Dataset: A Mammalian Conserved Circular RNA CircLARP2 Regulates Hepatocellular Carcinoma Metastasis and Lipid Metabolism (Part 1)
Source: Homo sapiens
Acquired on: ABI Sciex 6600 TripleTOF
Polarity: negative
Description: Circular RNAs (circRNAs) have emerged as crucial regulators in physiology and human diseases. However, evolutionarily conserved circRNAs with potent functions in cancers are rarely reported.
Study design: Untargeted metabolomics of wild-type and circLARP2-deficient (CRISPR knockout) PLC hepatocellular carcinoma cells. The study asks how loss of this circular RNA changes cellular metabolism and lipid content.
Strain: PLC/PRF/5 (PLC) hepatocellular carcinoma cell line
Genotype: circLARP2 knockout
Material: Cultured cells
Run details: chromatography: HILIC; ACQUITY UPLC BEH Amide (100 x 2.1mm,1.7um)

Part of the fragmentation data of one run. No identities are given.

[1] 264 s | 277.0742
ms2 <- data.frame(mz = c(187.0401, 115.0209, 157.0332, 71.0125, 89.0220, 127.0201, 42.9999, 59.0179, 113.0298, 85.0127),
  intensity = c(100.0, 71.8, 24.8, 16.4, 6.4, 6.0, 4.5, 4.5, 4.5, 3.6))

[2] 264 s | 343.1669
ms2 <- data.frame(mz = c(164.0690, 59.0125, 130.0901, 89.0220, 147.0462, 71.0125, 103.0512, 187.0459, 212.0760, 71.0196),
  intensity = c(100.0, 59.8, 30.4, 28.6, 28.6, 17.2, 17.2, 17.2, 11.5, 5.7))

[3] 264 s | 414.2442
ms2 <- data.frame(mz = c(130.0853, 142.0526, 145.0373, 217.0445, 408.1315, 307.0737, 100.0381, 157.0297, 187.0382, 198.0632),
  intensity = c(100.0, 80.0, 80.0, 80.0, 80.0, 60.0, 40.0, 40.0, 40.0, 40.0))

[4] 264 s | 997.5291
ms2 <- data.frame(mz = c(997.5396, 414.2404, 967.4979, 130.0837, 949.4838, 130.0933, 937.4638, 937.5025, 949.5142, 967.4586),
  intensity = c(100.0, 42.1, 31.6, 21.1, 21.1, 10.5, 10.5, 10.5, 10.5, 10.5))

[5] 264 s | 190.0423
ms2 <- data.frame(mz = c(130.0885, 43.0202, 58.0322, 74.0266, 84.0515, 110.0279, 41.0075, 71.0137, 102.0523, 119.0352),
  intensity = c(100.0, 16.3, 16.3, 12.2, 12.2, 12.2, 8.1, 8.1, 8.1, 8.1))

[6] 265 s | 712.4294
ms2 <- data.frame(mz = c(712.4225, 299.1331, 203.0879, 204.0221, 682.4079, 682.4336, 694.4117, 119.0276, 206.0079, 229.1300),
  intensity = c(100.0, 19.0, 14.2, 9.5, 9.5, 9.5, 9.5, 4.7, 4.7, 4.7))

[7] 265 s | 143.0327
ms2 <- data.frame(mz = c(41.0039),
  intensity = c(100.0))

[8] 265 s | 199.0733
ms2 <- data.frame(mz = c(116.9290, 78.9601),
  intensity = c(100.0, 50.0))

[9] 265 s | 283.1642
ms2 <- data.frame(mz = c(130.0869, 61.9873),
  intensity = c(100.0, 80.8))

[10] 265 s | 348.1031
ms2 <- data.frame(mz = c(130.0869, 187.0440, 157.0314, 247.0751, 61.9862, 125.0263, 217.0487, 71.0125, 85.0062, 127.0186),
  intensity = c(100.0, 21.3, 14.6, 11.7, 8.8, 8.8, 8.8, 5.8, 5.8, 5.8))

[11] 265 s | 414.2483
ms2 <- data.frame(mz = c(414.2461, 130.0853, 283.1430, 89.0286, 99.0526, 101.0272, 113.0746, 126.0197, 145.0255, 145.0644),
  intensity = c(100.0, 48.5, 8.0, 2.7, 2.7, 2.7, 2.7, 2.7, 2.7, 2.7))

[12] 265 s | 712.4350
ms2 <- data.frame(mz = c(712.4301, 299.1404, 414.2404, 682.4116, 206.0220, 108.8974, 130.0869, 300.1328, 300.1474, 319.0993),
  intensity = c(100.0, 15.8, 15.8, 11.8, 7.9, 3.9, 3.9, 3.9, 3.9, 3.9))

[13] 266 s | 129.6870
ms2 <- data.frame(mz = c(45.0000, 72.0178, 82.0654, 66.0339, 88.0437),
  intensity = c(100.0, 40.0, 40.0, 20.0, 20.0))

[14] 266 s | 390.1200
ms2 <- data.frame(mz = c(89.0247, 130.0902, 240.0995, 59.0115, 113.0179, 115.0194, 130.0774, 154.0420, 157.0280, 162.0202),
  intensity = c(100.0, 100.0, 100.0, 50.0, 50.0, 50.0, 50.0, 50.0, 50.0, 50.0))

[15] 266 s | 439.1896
ms2 <- data.frame(mz = c(218.1017, 88.0411, 146.0834, 71.0161, 130.0886, 229.1322),
  intensity = c(100.0, 46.5, 26.2, 3.8, 2.3, 2.3))

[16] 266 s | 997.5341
ms2 <- data.frame(mz = c(997.5314, 967.5292, 968.5347, 247.0731, 449.1506, 937.5075, 937.5419, 979.4760, 979.5507, 71.0126),
  intensity = c(100.0, 26.4, 13.4, 8.9, 8.9, 8.9, 8.9, 8.9, 8.9, 4.5))

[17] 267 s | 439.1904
ms2 <- data.frame(mz = c(218.1017, 88.0384, 146.0817, 71.0114),
  intensity = c(100.0, 47.8, 14.4, 2.5))

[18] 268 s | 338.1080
ms2 <- data.frame(mz = c(117.0157, 73.0314, 146.0427, 43.0184, 44.0148, 45.0359, 71.0173, 99.0093, 116.9337, 130.0854),
  intensity = c(100.0, 50.4, 48.3, 7.4, 5.0, 5.0, 5.0, 5.0, 5.0, 5.0))

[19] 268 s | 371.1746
ms2 <- data.frame(mz = c(88.0410, 59.0126, 146.0834, 218.1079, 252.1055, 130.0870, 146.0511, 147.0445, 153.0390, 188.0428),
  intensity = c(100.0, 50.0, 50.0, 50.0, 50.0, 25.0, 25.0, 25.0, 25.0, 25.0))

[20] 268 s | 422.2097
ms2 <- data.frame(mz = c(201.1244, 229.1322, 130.0854, 148.0225, 155.0831, 157.1336, 88.0358, 94.9208, 108.8930, 117.0339),
  intensity = c(100.0, 12.0, 9.0, 9.0, 9.0, 9.0, 3.0, 3.0, 3.0, 3.0))

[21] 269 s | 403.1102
ms2 <- data.frame(mz = c(88.0371, 218.1058, 146.0460, 146.0800, 181.0472, 59.0115, 71.0102, 71.0493, 102.0452, 102.0537),
  intensity = c(100.0, 79.7, 65.6, 30.1, 22.6, 7.5, 7.5, 7.5, 7.5, 7.5))

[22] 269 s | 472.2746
ms2 <- data.frame(mz = c(218.0996, 472.2724, 116.0691, 442.2653, 130.0934, 146.0834, 88.0476, 202.1240, 454.2601, 144.0323),
  intensity = c(100.0, 61.1, 19.5, 19.5, 14.6, 14.6, 9.7, 9.7, 9.7, 4.9))

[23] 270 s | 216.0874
ms2 <- data.frame(mz = c(72.0107, 144.0273, 41.9997, 42.0033, 71.0505, 72.0167, 100.0368, 144.0358),
  intensity = c(100.0, 100.0, 33.3, 33.3, 33.3, 33.3, 33.3, 33.3))

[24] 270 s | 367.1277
ms2 <- data.frame(mz = c(146.0444, 102.0581, 187.0442, 277.0736, 58.0301, 115.0210, 157.0316, 74.0230, 113.0225, 43.0184),
  intensity = c(100.0, 15.8, 8.0, 5.0, 4.9, 4.1, 3.3, 3.0, 2.9, 2.2))

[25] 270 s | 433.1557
ms2 <- data.frame(mz = c(113.0703, 196.0377, 201.1245, 335.1036, 113.0792, 252.0989, 313.1139, 46.9935, 74.0206, 113.0344),
  intensity = c(100.0, 75.0, 75.0, 75.0, 50.0, 50.0, 50.0, 25.0, 25.0, 25.0))

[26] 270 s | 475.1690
ms2 <- data.frame(mz = c(218.1039, 88.0371, 146.0835, 240.0821, 130.0823, 145.0290, 146.0937, 459.1642, 459.1913),
  intensity = c(100.0, 25.6, 18.9, 9.4, 4.7, 4.7, 4.7, 4.7, 4.7))

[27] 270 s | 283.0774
ms2 <- data.frame(mz = c(61.9873, 130.0887),
  intensity = c(100.0, 8.3))

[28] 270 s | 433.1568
ms2 <- data.frame(mz = c(74.0279, 113.0688, 430.2272, 130.0855, 196.0377, 205.0694, 433.1554, 46.9935, 113.0792, 145.0240),
  intensity = c(100.0, 100.0, 100.0, 66.7, 66.7, 66.7, 66.7, 33.3, 33.3, 33.3))

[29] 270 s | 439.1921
ms2 <- data.frame(mz = c(218.1018, 88.0385, 146.0818, 71.0126),
  intensity = c(100.0, 44.6, 16.2, 2.4))

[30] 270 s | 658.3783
ms2 <- data.frame(mz = c(658.3723, 313.1164, 357.0931, 344.2008, 387.0172, 628.3295),
  intensity = c(100.0, 22.9, 15.3, 7.6, 7.6, 7.6))
